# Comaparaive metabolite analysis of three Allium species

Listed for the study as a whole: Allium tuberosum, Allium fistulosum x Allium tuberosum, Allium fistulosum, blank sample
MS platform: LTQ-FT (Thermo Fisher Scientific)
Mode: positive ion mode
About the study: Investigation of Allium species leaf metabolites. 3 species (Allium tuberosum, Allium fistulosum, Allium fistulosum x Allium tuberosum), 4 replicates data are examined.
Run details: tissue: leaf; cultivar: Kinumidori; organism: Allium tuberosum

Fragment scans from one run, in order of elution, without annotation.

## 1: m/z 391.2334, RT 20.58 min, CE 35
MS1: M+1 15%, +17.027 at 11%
-----
117.040 / 2.17
133.082 / 5.38
149.124 / 100.00
150.922 / 2.24
166.993 / 23.33
175.191 / 12.45
193.087 / 16.03
211.212 / 70.51
221.149 / 6.05
229.100 / 96.29
260.230 / 6.79
279.070 / 25.17
303.005 / 6.02
310.811 / 3.82
330.365 / 2.24
337.339 / 4.36
344.847 / 10.39
347.184 / 5.11
348.975 / 2.69
354.837 / 6.49
361.266 / 3.68
368.652 / 9.03
372.655 / 64.79
373.317 / 21.26
375.984 / 2.35
376.993 / 2.93
379.298 / 4.79
382.470 / 9.47
-----

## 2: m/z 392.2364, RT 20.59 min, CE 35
-----
126.030 / 8.64
132.026 / 4.63
144.120 / 21.59
153.064 / 7.71
166.199 / 5.04
167.004 / 5.41
198.078 / 10.40
212.150 / 4.68
230.101 / 5.90
231.214 / 8.42
238.249 / 8.90
244.051 / 4.64
271.271 / 7.34
286.837 / 12.41
307.904 / 5.28
310.031 / 58.40
314.022 / 5.35
318.309 / 5.44
329.042 / 5.52
331.786 / 7.06
334.808 / 13.34
345.799 / 22.92
348.115 / 6.99
355.140 / 11.65
356.062 / 14.20
357.364 / 5.55
359.065 / 6.97
372.654 / 10.73
374.142 / 100.00
375.118 / 12.29
376.283 / 17.97
377.062 / 16.54
377.950 / 4.81
383.084 / 17.31
387.086 / 7.77
388.912 / 11.56
-----

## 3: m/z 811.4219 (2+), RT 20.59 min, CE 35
-----
308.223 / 2.89
439.206 / 2.12
665.860 / 5.93
666.559 / 5.77
680.111 / 45.63
681.068 / 7.03
722.398 / 7.64
723.096 / 8.22
727.887 / 6.35
736.610 / 100.00
737.509 / 17.57
788.121 / 17.16
788.945 / 4.32
793.226 / 8.25
794.115 / 3.89
801.823 / 6.16
994.485 / 3.16
995.533 / 2.46
1065.559 / 7.10
1066.580 / 4.26
1164.565 / 16.00
1165.595 / 9.45
1166.647 / 3.68
1221.617 / 7.43
1222.574 / 4.60
-----

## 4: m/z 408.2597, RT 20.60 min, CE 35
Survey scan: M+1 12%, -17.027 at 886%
-----
177.201 / 9.55
229.272 / 22.90
230.821 / 12.33
234.038 / 20.36
258.201 / 9.25
260.267 / 6.12
280.700 / 13.28
291.186 / 14.67
301.008 / 8.00
310.228 / 10.92
313.105 / 9.11
320.202 / 13.11
321.196 / 10.28
327.688 / 16.52
333.413 / 15.41
335.717 / 15.60
336.868 / 6.33
338.975 / 13.46
348.029 / 14.31
349.033 / 7.50
350.293 / 7.90
358.296 / 34.20
362.275 / 27.95
363.106 / 40.16
363.990 / 6.10
367.290 / 9.81
373.048 / 7.20
377.023 / 34.64
377.803 / 6.48
380.336 / 25.42
381.334 / 16.30
387.236 / 11.29
390.203 / 100.00
390.964 / 55.47
393.029 / 49.07
399.322 / 20.35
-----

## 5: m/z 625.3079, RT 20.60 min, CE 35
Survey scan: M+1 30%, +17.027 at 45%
-----
303.187 / 31.54
376.921 / 2.05
381.259 / 12.26
395.213 / 14.04
396.372 / 2.84
412.730 / 9.85
413.377 / 45.56
415.316 / 5.35
445.082 / 3.35
448.379 / 5.35
453.400 / 3.13
463.241 / 2.18
525.594 / 2.06
539.269 / 2.10
543.752 / 6.59
571.373 / 3.68
581.291 / 3.95
588.612 / 3.24
590.356 / 2.13
593.375 / 8.39
607.208 / 100.00
608.405 / 16.22
612.532 / 2.25
-----

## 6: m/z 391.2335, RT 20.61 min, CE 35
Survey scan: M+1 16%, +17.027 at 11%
-----
118.985 / 2.16
121.137 / 2.91
149.127 / 100.00
166.991 / 26.05
193.105 / 9.92
211.100 / 28.37
215.095 / 2.98
227.967 / 3.07
228.992 / 40.36
279.042 / 15.91
281.870 / 2.36
301.230 / 2.88
303.126 / 4.06
319.380 / 3.87
329.316 / 2.09
331.263 / 3.67
332.352 / 3.39
335.079 / 2.52
345.187 / 7.64
353.715 / 5.98
355.105 / 5.29
359.104 / 2.09
363.262 / 6.55
371.962 / 2.49
373.106 / 39.09
375.052 / 4.23
376.136 / 4.27
-----

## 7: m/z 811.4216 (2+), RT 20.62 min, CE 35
-----
308.229 / 3.18
456.248 / 2.16
666.013 / 11.57
667.039 / 2.03
679.839 / 29.03
680.517 / 24.33
681.450 / 2.97
722.616 / 11.67
723.590 / 2.58
727.779 / 2.61
728.551 / 2.44
736.563 / 100.00
737.475 / 17.14
788.158 / 17.21
788.944 / 4.88
792.747 / 2.74
793.625 / 6.86
801.713 / 3.95
994.480 / 2.50
1065.443 / 7.23
1066.517 / 3.66
1164.546 / 15.10
1165.491 / 9.83
1166.572 / 2.89
1221.553 / 5.26
1222.585 / 4.69
-----

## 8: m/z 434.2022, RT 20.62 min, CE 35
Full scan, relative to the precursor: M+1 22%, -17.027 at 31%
-----
132.978 / 13.33
145.014 / 7.59
147.069 / 3.19
150.053 / 7.58
162.934 / 9.18
164.997 / 2.90
171.202 / 10.10
173.163 / 2.72
175.096 / 3.10
189.164 / 20.74
201.195 / 24.00
206.978 / 14.42
219.079 / 21.78
223.152 / 4.06
231.093 / 6.01
236.992 / 3.69
241.114 / 7.09
249.068 / 2.50
254.845 / 68.70
258.290 / 12.83
258.998 / 46.80
276.879 / 12.38
284.957 / 91.16
294.961 / 100.00
302.041 / 9.49
402.223 / 2.58
415.204 / 3.09
416.459 / 13.34
417.209 / 3.60
-----

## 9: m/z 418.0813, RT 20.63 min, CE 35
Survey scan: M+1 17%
-----
124.056 / 11.52
160.193 / 16.56
184.804 / 8.36
216.199 / 97.66
217.214 / 100.00
250.208 / 8.27
255.068 / 10.75
256.081 / 7.73
272.741 / 17.96
299.292 / 10.26
311.965 / 13.17
313.088 / 8.34
328.026 / 19.57
331.747 / 7.87
343.187 / 12.82
357.354 / 20.03
360.282 / 18.43
364.418 / 10.38
370.145 / 29.93
371.052 / 13.45
371.988 / 32.96
373.236 / 50.78
374.215 / 9.70
382.161 / 12.74
385.291 / 21.42
387.167 / 61.77
387.948 / 11.29
390.290 / 15.05
391.717 / 8.51
395.960 / 10.27
399.276 / 80.62
400.155 / 76.03
401.843 / 15.53
402.746 / 21.46
404.485 / 12.25
410.129 / 28.93
-----

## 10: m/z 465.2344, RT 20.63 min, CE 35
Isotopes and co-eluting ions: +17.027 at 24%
-----
163.185 / 6.34
267.184 / 8.59
269.294 / 25.71
285.151 / 58.25
299.315 / 12.16
303.148 / 41.89
306.072 / 9.29
337.326 / 10.77
342.927 / 8.65
344.105 / 7.28
375.790 / 6.18
376.671 / 7.91
378.663 / 11.13
381.341 / 12.18
390.374 / 8.85
391.311 / 12.05
395.185 / 9.04
399.153 / 10.49
402.314 / 6.52
405.372 / 21.29
407.497 / 15.42
419.001 / 14.67
423.231 / 34.47
429.150 / 21.42
430.100 / 8.95
433.342 / 13.22
434.297 / 5.90
435.174 / 6.37
437.114 / 10.31
442.880 / 9.28
446.533 / 9.86
447.192 / 100.00
448.055 / 17.98
451.060 / 5.90
455.918 / 15.49
458.075 / 9.59
-----

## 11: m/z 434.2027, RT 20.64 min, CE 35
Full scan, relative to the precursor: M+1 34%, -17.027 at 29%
-----
127.094 / 4.60
133.067 / 11.44
145.074 / 7.22
147.114 / 3.69
150.184 / 6.48
163.046 / 5.69
171.202 / 10.50
173.126 / 2.15
175.044 / 2.29
189.127 / 26.03
201.113 / 25.22
207.058 / 11.24
219.107 / 27.76
223.078 / 4.98
229.091 / 2.62
231.067 / 5.44
237.125 / 4.97
241.021 / 13.40
249.097 / 2.51
253.769 / 5.00
254.980 / 78.66
258.069 / 9.41
258.864 / 60.30
276.934 / 7.00
285.044 / 84.77
294.298 / 12.34
295.103 / 100.00
302.112 / 15.49
416.153 / 11.24
416.842 / 4.17
-----

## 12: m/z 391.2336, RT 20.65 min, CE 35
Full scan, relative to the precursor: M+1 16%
-----
149.078 / 6.01
229.106 / 40.21
234.242 / 6.39
248.121 / 7.07
251.197 / 7.34
260.967 / 6.61
267.308 / 9.01
278.707 / 12.23
294.116 / 5.85
301.145 / 11.87
302.267 / 7.32
304.785 / 7.51
309.222 / 17.16
310.159 / 6.54
311.154 / 11.12
316.020 / 7.95
318.240 / 9.18
324.072 / 8.36
330.134 / 10.06
331.111 / 11.07
345.190 / 10.61
346.908 / 6.22
349.166 / 7.46
349.929 / 15.03
352.932 / 5.83
353.682 / 16.41
354.958 / 28.39
357.773 / 7.79
360.166 / 10.77
360.794 / 7.22
363.016 / 13.35
370.333 / 8.70
373.212 / 100.00
374.416 / 7.65
375.891 / 37.30
382.031 / 34.40
-----

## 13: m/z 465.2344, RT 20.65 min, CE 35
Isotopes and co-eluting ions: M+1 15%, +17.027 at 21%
-----
197.196 / 9.11
212.956 / 12.90
259.156 / 5.01
266.971 / 11.23
280.117 / 6.89
285.101 / 37.04
296.311 / 5.86
299.284 / 6.11
303.196 / 47.17
326.137 / 6.02
342.367 / 6.12
343.198 / 6.95
347.255 / 5.34
350.181 / 4.91
378.193 / 4.64
379.265 / 8.22
384.297 / 16.81
391.157 / 4.36
398.316 / 6.47
401.347 / 10.33
405.320 / 6.31
406.654 / 6.35
419.329 / 20.86
420.095 / 15.31
421.247 / 10.73
421.996 / 7.21
429.212 / 6.57
436.996 / 18.95
438.156 / 12.60
440.980 / 11.82
444.119 / 4.50
446.387 / 7.18
447.163 / 100.00
448.222 / 36.40
456.018 / 13.09
456.666 / 10.36
-----

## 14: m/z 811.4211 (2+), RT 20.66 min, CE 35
-----
308.237 / 2.52
666.107 / 13.62
667.062 / 2.32
680.066 / 52.20
681.017 / 8.62
722.610 / 10.51
723.460 / 3.46
727.778 / 6.48
728.592 / 2.03
736.589 / 100.00
737.496 / 18.42
787.972 / 14.66
788.756 / 6.81
792.773 / 2.40
793.373 / 5.18
794.156 / 4.65
801.657 / 6.46
994.375 / 4.15
995.458 / 2.61
1065.470 / 7.75
1066.530 / 3.99
1164.530 / 14.82
1165.509 / 9.91
1166.480 / 3.79
1221.556 / 7.57
1222.573 / 3.70
1223.646 / 2.06
-----

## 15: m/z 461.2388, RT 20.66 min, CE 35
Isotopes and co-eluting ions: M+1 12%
-----
195.166 / 2.13
213.065 / 3.59
253.196 / 2.61
255.126 / 4.69
289.150 / 2.65
290.179 / 2.83
299.096 / 6.40
306.106 / 4.80
307.279 / 3.65
315.194 / 2.09
323.216 / 3.54
324.282 / 4.22
338.165 / 2.42
340.099 / 2.88
371.220 / 2.33
375.254 / 6.16
379.669 / 2.43
382.143 / 2.55
401.197 / 2.66
407.131 / 2.73
411.970 / 2.52
414.185 / 3.14
415.277 / 8.03
418.310 / 2.70
425.295 / 2.04
428.087 / 9.02
430.050 / 14.92
432.891 / 2.34
433.887 / 2.95
438.286 / 2.87
440.985 / 3.59
442.978 / 100.00
445.015 / 14.05
446.065 / 7.70
451.818 / 5.98
-----

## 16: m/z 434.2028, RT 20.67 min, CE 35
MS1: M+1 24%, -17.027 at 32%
-----
127.080 / 4.41
133.084 / 12.24
145.136 / 4.38
147.120 / 4.97
150.096 / 6.84
163.017 / 10.79
165.063 / 3.66
171.071 / 10.69
173.193 / 2.62
175.117 / 2.27
183.104 / 2.80
189.065 / 21.85
201.042 / 25.02
207.079 / 6.19
219.122 / 21.09
223.101 / 5.17
231.075 / 3.42
237.030 / 6.58
240.869 / 14.28
249.095 / 4.91
253.715 / 2.87
254.982 / 68.85
257.845 / 6.09
258.889 / 71.14
276.970 / 7.06
285.000 / 84.52
294.918 / 100.00
302.199 / 10.93
416.348 / 15.62
417.033 / 5.97
-----

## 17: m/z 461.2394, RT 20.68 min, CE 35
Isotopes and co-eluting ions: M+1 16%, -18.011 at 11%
-----
212.912 / 3.37
251.134 / 2.86
252.036 / 4.75
253.066 / 2.81
267.047 / 3.18
269.226 / 2.60
280.984 / 2.05
299.116 / 6.87
306.311 / 5.42
314.975 / 2.90
323.064 / 4.86
324.041 / 2.87
328.996 / 8.14
342.147 / 2.04
355.214 / 6.03
369.116 / 3.49
379.268 / 2.62
380.360 / 3.45
386.742 / 3.47
389.274 / 2.17
394.858 / 7.82
396.946 / 3.33
403.138 / 2.52
414.075 / 2.16
415.392 / 3.31
416.042 / 3.40
428.249 / 2.65
429.113 / 2.14
429.944 / 4.53
431.384 / 2.45
436.881 / 6.23
443.002 / 100.00
444.145 / 2.67
444.980 / 28.83
446.117 / 5.05
451.924 / 5.97
-----

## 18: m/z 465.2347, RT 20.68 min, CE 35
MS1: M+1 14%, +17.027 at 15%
-----
153.174 / 7.40
243.233 / 5.78
283.318 / 5.34
283.987 / 4.76
285.329 / 5.94
288.940 / 6.86
295.708 / 7.57
301.170 / 5.57
303.199 / 28.88
321.040 / 5.25
324.107 / 10.62
329.181 / 10.75
345.187 / 8.12
348.918 / 9.58
359.219 / 9.28
360.141 / 4.38
376.150 / 10.19
379.193 / 6.85
393.157 / 6.08
396.425 / 6.81
402.979 / 15.21
405.127 / 17.98
408.996 / 4.55
420.090 / 9.11
421.401 / 10.35
423.197 / 13.28
429.010 / 28.88
433.117 / 6.33
436.032 / 19.03
437.480 / 10.65
442.694 / 4.38
447.255 / 100.00
448.319 / 10.33
451.094 / 8.91
455.147 / 6.25
456.165 / 21.58
-----

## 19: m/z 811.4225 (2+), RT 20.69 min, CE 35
-----
555.338 / 2.04
666.050 / 15.60
667.012 / 2.98
680.094 / 43.92
680.968 / 8.69
722.635 / 10.55
723.674 / 3.27
727.712 / 3.16
736.605 / 100.00
737.575 / 14.44
788.154 / 20.37
789.280 / 2.55
793.199 / 5.99
793.835 / 3.81
801.798 / 7.60
994.489 / 3.96
995.512 / 2.38
1065.480 / 7.19
1066.543 / 3.85
1164.571 / 15.70
1165.565 / 11.72
1166.672 / 3.16
1221.599 / 5.73
1222.544 / 4.93
-----

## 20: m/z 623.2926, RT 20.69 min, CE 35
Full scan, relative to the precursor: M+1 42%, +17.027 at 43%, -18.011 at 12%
-----
214.151 / 8.11
341.168 / 6.99
375.440 / 7.52
379.355 / 15.52
410.481 / 8.69
411.232 / 100.00
412.397 / 8.57
415.143 / 17.24
425.307 / 10.80
443.335 / 14.01
454.867 / 16.35
456.361 / 13.42
460.285 / 14.05
461.088 / 34.72
462.157 / 13.48
518.997 / 11.85
522.619 / 9.08
526.373 / 16.74
532.786 / 15.61
537.362 / 15.31
542.256 / 7.26
551.529 / 7.71
558.827 / 26.54
577.688 / 9.16
579.113 / 22.77
579.783 / 31.45
580.396 / 7.95
591.292 / 17.03
592.376 / 12.23
594.813 / 8.87
595.440 / 12.83
605.186 / 88.77
606.286 / 6.89
609.764 / 16.42
612.160 / 17.70
613.788 / 12.94
-----

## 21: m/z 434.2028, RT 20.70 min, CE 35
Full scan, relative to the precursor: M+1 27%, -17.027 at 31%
-----
127.019 / 2.95
133.125 / 16.00
145.087 / 4.05
147.053 / 2.97
150.145 / 9.87
163.005 / 9.64
165.048 / 2.73
171.129 / 13.62
189.035 / 31.86
201.094 / 32.40
207.062 / 11.58
219.001 / 23.72
223.009 / 4.37
231.172 / 4.72
237.136 / 5.65
240.949 / 21.37
248.855 / 4.35
254.190 / 5.15
254.896 / 68.99
258.190 / 19.18
258.881 / 63.13
277.107 / 8.35
284.944 / 100.00
295.088 / 99.51
302.126 / 12.27
415.205 / 2.41
417.741 / 2.09
-----

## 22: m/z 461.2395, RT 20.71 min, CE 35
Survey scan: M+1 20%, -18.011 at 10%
-----
193.118 / 4.75
213.195 / 4.82
253.114 / 3.19
265.214 / 4.09
286.136 / 3.16
294.950 / 2.57
306.301 / 9.37
307.309 / 8.23
318.281 / 7.05
323.016 / 3.56
339.026 / 2.92
342.687 / 2.30
348.337 / 2.79
384.456 / 4.22
385.154 / 5.83
394.815 / 6.19
402.861 / 2.49
414.017 / 4.11
415.118 / 8.53
417.171 / 2.73
425.129 / 3.72
428.009 / 2.83
429.688 / 13.18
441.265 / 2.78
442.893 / 100.00
445.156 / 17.92
446.132 / 6.77
458.973 / 2.21
-----

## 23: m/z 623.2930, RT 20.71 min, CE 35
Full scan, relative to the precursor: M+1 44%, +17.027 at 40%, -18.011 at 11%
-----
195.093 / 11.22
299.090 / 10.48
354.247 / 7.63
357.340 / 8.63
358.386 / 10.02
360.957 / 8.45
375.192 / 8.57
379.295 / 28.37
411.206 / 71.29
412.753 / 8.59
415.213 / 15.78
425.009 / 15.83
428.725 / 12.38
443.234 / 18.54
448.071 / 14.22
456.797 / 37.67
461.005 / 44.60
470.658 / 10.47
471.302 / 12.93
476.375 / 9.65
483.843 / 7.75
489.146 / 8.75
490.525 / 17.38
531.020 / 9.12
536.934 / 8.72
542.272 / 9.36
559.155 / 10.65
572.938 / 7.58
577.416 / 14.05
578.644 / 10.75
587.452 / 11.16
591.316 / 52.44
595.042 / 7.95
605.064 / 100.00
606.734 / 24.08
613.354 / 12.72
-----

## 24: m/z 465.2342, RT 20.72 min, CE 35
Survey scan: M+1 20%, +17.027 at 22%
-----
142.102 / 3.43
152.115 / 5.11
193.169 / 2.58
198.136 / 4.16
213.104 / 3.00
217.039 / 2.13
237.203 / 2.77
239.133 / 2.79
267.053 / 6.45
270.719 / 3.11
273.077 / 2.42
285.146 / 21.52
300.171 / 2.37
303.208 / 18.15
308.322 / 4.34
333.215 / 6.40
342.991 / 5.98
344.281 / 7.47
363.039 / 3.08
368.182 / 7.65
374.461 / 3.52
378.924 / 3.88
384.833 / 11.05
391.199 / 3.41
405.345 / 2.37
409.142 / 7.54
420.773 / 8.19
424.228 / 8.94
429.342 / 4.17
433.022 / 9.78
437.108 / 2.83
445.127 / 5.46
447.154 / 100.00
448.090 / 4.71
449.764 / 6.08
456.100 / 2.24
-----

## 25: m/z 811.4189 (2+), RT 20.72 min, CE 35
-----
308.129 / 3.73
439.283 / 2.35
456.228 / 3.77
538.332 / 2.79
555.278 / 2.53
626.344 / 2.21
666.098 / 19.10
667.009 / 5.45
671.389 / 2.75
680.096 / 78.47
681.015 / 16.47
722.631 / 25.15
723.540 / 3.53
727.813 / 6.45
728.818 / 3.13
736.325 / 91.55
737.014 / 100.00
737.913 / 7.09
780.434 / 2.03
788.182 / 28.74
789.070 / 7.27
792.918 / 7.37
793.712 / 12.16
794.466 / 3.59
801.768 / 12.12
994.504 / 5.57
995.573 / 2.37
1065.492 / 9.37
1066.595 / 7.54
1164.570 / 32.42
1165.582 / 13.38
1166.631 / 6.53
1221.601 / 10.41
1222.632 / 8.17
1223.667 / 2.82
1359.964 / 2.05
-----

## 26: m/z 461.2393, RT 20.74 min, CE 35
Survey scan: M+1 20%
-----
195.074 / 2.97
211.193 / 2.13
213.134 / 7.36
221.143 / 2.26
252.848 / 6.63
258.833 / 2.86
283.328 / 2.78
286.088 / 3.36
295.112 / 3.68
299.170 / 4.90
308.147 / 2.37
315.216 / 5.71
323.273 / 2.50
341.105 / 4.27
342.739 / 4.21
371.458 / 2.70
395.305 / 2.19
397.015 / 3.79
399.775 / 3.73
401.220 / 10.19
407.388 / 2.51
414.128 / 4.33
415.130 / 4.43
417.348 / 3.53
425.120 / 6.47
427.806 / 2.16
429.498 / 8.12
430.187 / 13.75
433.376 / 4.48
440.973 / 5.78
442.360 / 10.48
443.065 / 100.00
444.172 / 8.74
445.144 / 19.15
446.171 / 2.11
447.475 / 2.43
-----

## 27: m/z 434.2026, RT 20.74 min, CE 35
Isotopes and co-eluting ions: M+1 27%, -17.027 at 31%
-----
127.143 / 4.36
133.065 / 11.99
143.137 / 2.33
145.065 / 7.37
147.105 / 5.94
150.102 / 11.42
155.187 / 2.42
163.059 / 8.80
164.958 / 2.79
171.222 / 11.24
175.118 / 2.54
177.170 / 2.05
189.203 / 25.05
201.178 / 22.53
205.129 / 2.68
207.086 / 8.39
213.180 / 2.18
219.128 / 29.32
222.952 / 6.98
231.019 / 10.24
236.910 / 7.96
241.202 / 10.64
249.042 / 5.30
254.898 / 80.03
258.726 / 84.62
267.025 / 2.83
272.122 / 2.01
277.160 / 9.19
285.114 / 95.80
294.002 / 8.84
295.063 / 100.00
302.053 / 8.28
352.809 / 3.07
402.228 / 2.14
416.383 / 14.94
-----

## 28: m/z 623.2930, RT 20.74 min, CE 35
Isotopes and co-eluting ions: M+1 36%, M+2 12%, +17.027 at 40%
-----
195.177 / 20.19
371.092 / 24.04
377.442 / 15.65
379.297 / 36.01
383.069 / 14.44
411.332 / 99.12
413.371 / 25.44
414.974 / 29.22
424.671 / 17.69
427.498 / 13.89
442.421 / 34.84
443.202 / 33.03
447.549 / 12.24
456.897 / 28.27
460.304 / 20.13
461.501 / 22.63
509.324 / 12.89
532.340 / 11.96
542.807 / 15.17
546.387 / 19.18
549.581 / 14.99
558.961 / 57.76
560.094 / 15.67
564.742 / 22.80
569.221 / 13.53
573.939 / 13.66
577.174 / 21.35
579.316 / 16.16
587.122 / 14.39
589.296 / 28.03
591.274 / 40.43
601.531 / 15.25
604.233 / 43.29
605.254 / 100.00
606.284 / 16.77
607.384 / 23.79
-----

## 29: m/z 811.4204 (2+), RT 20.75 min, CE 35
-----
308.257 / 3.66
456.218 / 2.45
665.794 / 8.98
666.624 / 8.97
680.095 / 52.54
681.016 / 13.65
722.424 / 6.91
723.144 / 10.82
727.914 / 3.76
736.587 / 100.00
737.485 / 20.79
787.847 / 8.64
788.522 / 17.90
793.258 / 6.65
794.108 / 4.20
801.337 / 3.57
802.041 / 5.05
994.482 / 5.02
1065.512 / 6.07
1066.564 / 4.99
1164.599 / 20.84
1165.595 / 9.87
1166.567 / 3.17
1221.653 / 8.26
1222.583 / 4.11
-----

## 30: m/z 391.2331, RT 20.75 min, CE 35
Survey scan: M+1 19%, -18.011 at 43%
-----
148.964 / 32.47
177.957 / 8.35
189.176 / 7.75
210.934 / 18.77
229.131 / 25.73
276.886 / 23.58
284.904 / 9.44
291.064 / 7.57
294.189 / 10.72
309.123 / 14.48
310.102 / 28.74
311.148 / 8.76
314.964 / 7.60
315.908 / 7.54
321.116 / 7.70
323.691 / 9.17
327.336 / 9.36
331.190 / 32.03
333.227 / 7.56
334.380 / 8.86
336.054 / 12.94
339.353 / 19.58
343.075 / 32.81
345.132 / 56.93
349.163 / 7.79
349.890 / 9.53
355.218 / 21.94
357.864 / 17.59
359.239 / 39.45
361.140 / 11.08
363.019 / 14.77
367.284 / 13.37
373.033 / 100.00
373.948 / 7.56
375.833 / 37.57
382.085 / 20.19
-----

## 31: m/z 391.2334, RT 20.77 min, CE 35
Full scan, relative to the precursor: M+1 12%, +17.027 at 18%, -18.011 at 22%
-----
149.122 / 39.92
207.190 / 7.59
211.030 / 6.71
228.202 / 7.60
229.089 / 23.45
245.290 / 5.60
259.248 / 4.71
261.018 / 4.80
267.108 / 8.29
269.866 / 4.49
281.020 / 7.36
287.154 / 8.92
304.729 / 5.73
308.903 / 12.23
310.239 / 6.42
314.665 / 6.87
315.337 / 6.85
318.273 / 5.28
321.126 / 5.65
323.106 / 7.08
325.866 / 5.06
326.828 / 9.30
329.253 / 4.54
331.201 / 5.91
342.327 / 6.87
343.138 / 8.70
345.023 / 28.25
347.210 / 5.36
349.752 / 11.96
355.173 / 11.25
362.300 / 9.62
363.225 / 9.29
372.955 / 100.00
374.651 / 29.71
376.116 / 33.69
382.182 / 7.36
-----

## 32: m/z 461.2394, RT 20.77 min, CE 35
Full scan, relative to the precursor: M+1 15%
-----
213.199 / 2.47
299.217 / 3.83
315.118 / 2.52
387.295 / 2.73
397.311 / 2.02
400.922 / 3.10
414.032 / 2.03
416.864 / 3.58
425.068 / 2.08
427.931 / 4.84
429.337 / 4.14
430.092 / 10.30
443.070 / 100.00
444.928 / 20.70
451.385 / 2.35
-----

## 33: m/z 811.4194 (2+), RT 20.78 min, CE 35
-----
308.221 / 2.43
456.217 / 2.34
538.332 / 2.01
665.790 / 7.44
666.426 / 5.75
680.090 / 48.17
681.057 / 8.81
722.645 / 10.81
723.666 / 3.59
727.796 / 4.28
736.618 / 100.00
737.545 / 15.70
787.848 / 7.40
788.453 / 9.17
793.294 / 6.90
794.042 / 4.05
801.940 / 3.77
994.421 / 3.84
995.539 / 2.15
1065.472 / 7.17
1066.505 / 4.55
1164.570 / 16.09
1165.586 / 10.10
1166.584 / 3.26
1221.511 / 6.13
1222.558 / 4.39
1223.509 / 2.07
-----

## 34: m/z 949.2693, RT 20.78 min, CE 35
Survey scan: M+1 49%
-----
298.179 / 32.76
353.190 / 28.98
356.325 / 39.38
414.906 / 26.07
449.180 / 71.00
456.395 / 46.53
461.413 / 21.02
477.074 / 31.93
508.943 / 52.98
540.134 / 22.30
557.028 / 22.17
606.332 / 26.76
658.666 / 22.68
681.201 / 33.03
721.981 / 20.23
745.164 / 56.35
755.492 / 31.64
758.385 / 66.55
778.185 / 18.24
786.279 / 45.95
787.247 / 45.31
834.524 / 60.16
838.339 / 24.12
862.508 / 93.36
874.751 / 79.00
882.736 / 37.92
886.928 / 27.54
893.547 / 40.23
898.194 / 74.80
899.889 / 18.02
905.681 / 18.19
912.203 / 33.72
913.176 / 94.73
914.488 / 81.64
933.209 / 50.44
935.440 / 100.00
-----

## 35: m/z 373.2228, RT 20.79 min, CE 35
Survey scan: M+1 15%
-----
123.077 / 8.33
133.148 / 7.19
157.022 / 11.09
164.114 / 21.19
193.040 / 38.48
201.155 / 10.67
211.082 / 99.02
216.242 / 12.55
221.193 / 6.93
225.049 / 10.86
242.042 / 11.40
256.863 / 8.49
260.159 / 9.71
267.103 / 25.71
273.189 / 5.36
275.938 / 7.61
281.237 / 5.56
283.080 / 8.78
284.224 / 5.10
299.083 / 18.35
313.288 / 36.52
314.938 / 9.00
317.163 / 28.61
318.811 / 6.82
325.921 / 6.77
327.022 / 24.07
328.994 / 15.12
331.080 / 20.57
337.210 / 11.98
345.184 / 11.37
346.803 / 7.12
355.136 / 100.00
356.124 / 23.28
357.138 / 97.31
363.799 / 15.11
364.744 / 16.15
-----

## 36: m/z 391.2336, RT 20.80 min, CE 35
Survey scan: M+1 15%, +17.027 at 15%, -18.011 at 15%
-----
135.125 / 2.81
149.061 / 100.00
167.088 / 30.83
175.161 / 9.73
193.146 / 14.71
211.215 / 82.91
229.258 / 16.72
259.796 / 2.06
278.988 / 24.61
315.000 / 3.21
337.218 / 2.29
345.054 / 2.79
349.024 / 2.01
355.211 / 4.91
372.134 / 14.36
372.891 / 94.58
382.191 / 2.82
-----

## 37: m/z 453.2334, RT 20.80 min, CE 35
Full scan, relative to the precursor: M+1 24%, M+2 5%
-----
151.134 / 11.86
169.178 / 35.45
187.068 / 63.77
195.943 / 4.50
204.881 / 31.42
211.072 / 29.59
214.119 / 6.70
215.033 / 8.84
217.042 / 4.13
229.111 / 11.76
274.970 / 18.77
287.078 / 25.46
291.253 / 23.11
307.146 / 81.40
323.838 / 3.95
340.074 / 5.32
355.167 / 8.26
370.034 / 12.08
372.710 / 4.20
390.288 / 4.21
391.071 / 5.76
392.894 / 8.94
407.096 / 36.25
408.208 / 6.28
409.237 / 22.78
411.091 / 27.42
416.279 / 7.95
416.903 / 8.75
421.353 / 61.91
422.318 / 22.75
423.466 / 4.33
425.096 / 14.22
435.048 / 100.00
438.144 / 16.20
438.993 / 8.79
444.326 / 8.11
-----

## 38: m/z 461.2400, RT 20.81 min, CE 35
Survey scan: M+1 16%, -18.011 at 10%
-----
177.206 / 6.59
212.999 / 2.12
280.970 / 2.21
299.092 / 11.27
309.010 / 2.68
315.252 / 3.22
325.144 / 2.89
363.139 / 3.81
371.167 / 2.67
376.842 / 2.79
379.248 / 2.37
387.221 / 2.08
389.145 / 3.16
401.228 / 2.53
414.086 / 3.92
417.218 / 3.26
425.080 / 4.83
427.837 / 3.93
429.865 / 16.32
433.039 / 3.46
442.388 / 5.61
442.988 / 100.00
444.925 / 13.50
445.751 / 3.57
452.367 / 3.74
-----

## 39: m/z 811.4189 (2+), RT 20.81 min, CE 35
-----
308.232 / 3.62
439.158 / 4.09
456.177 / 2.76
538.266 / 3.11
626.352 / 3.13
665.795 / 12.01
666.525 / 12.12
671.118 / 2.36
679.788 / 40.70
680.506 / 46.70
681.496 / 4.67
722.622 / 16.02
723.503 / 4.40
727.786 / 4.43
728.491 / 4.22
736.306 / 100.00
737.026 / 99.90
738.033 / 4.77
780.094 / 2.76
788.101 / 34.79
789.107 / 7.87
792.807 / 4.67
793.631 / 14.79
794.514 / 3.18
801.439 / 2.68
802.215 / 9.29
994.426 / 8.31
995.518 / 4.37
1065.469 / 8.89
1066.479 / 7.59
1164.582 / 28.96
1165.607 / 17.10
1166.599 / 6.62
1221.551 / 10.44
1222.572 / 7.95
1223.553 / 2.49
-----

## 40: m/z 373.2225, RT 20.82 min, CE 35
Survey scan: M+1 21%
-----
164.171 / 10.82
192.147 / 6.87
192.988 / 24.01
197.172 / 5.30
201.183 / 5.33
208.046 / 4.33
211.026 / 100.00
227.258 / 5.57
252.991 / 6.34
258.096 / 8.35
259.328 / 4.38
268.307 / 6.41
269.146 / 4.26
281.261 / 5.04
282.962 / 10.37
291.695 / 12.55
292.303 / 9.88
301.042 / 6.59
301.733 / 4.21
313.211 / 38.48
314.372 / 5.25
315.092 / 4.24
317.376 / 10.07
318.106 / 4.35
323.219 / 9.30
326.938 / 19.68
328.899 / 19.32
331.300 / 6.94
337.416 / 18.75
341.168 / 21.50
345.145 / 11.63
347.067 / 4.17
355.124 / 95.61
356.143 / 15.42
357.124 / 92.63
364.846 / 8.06
-----
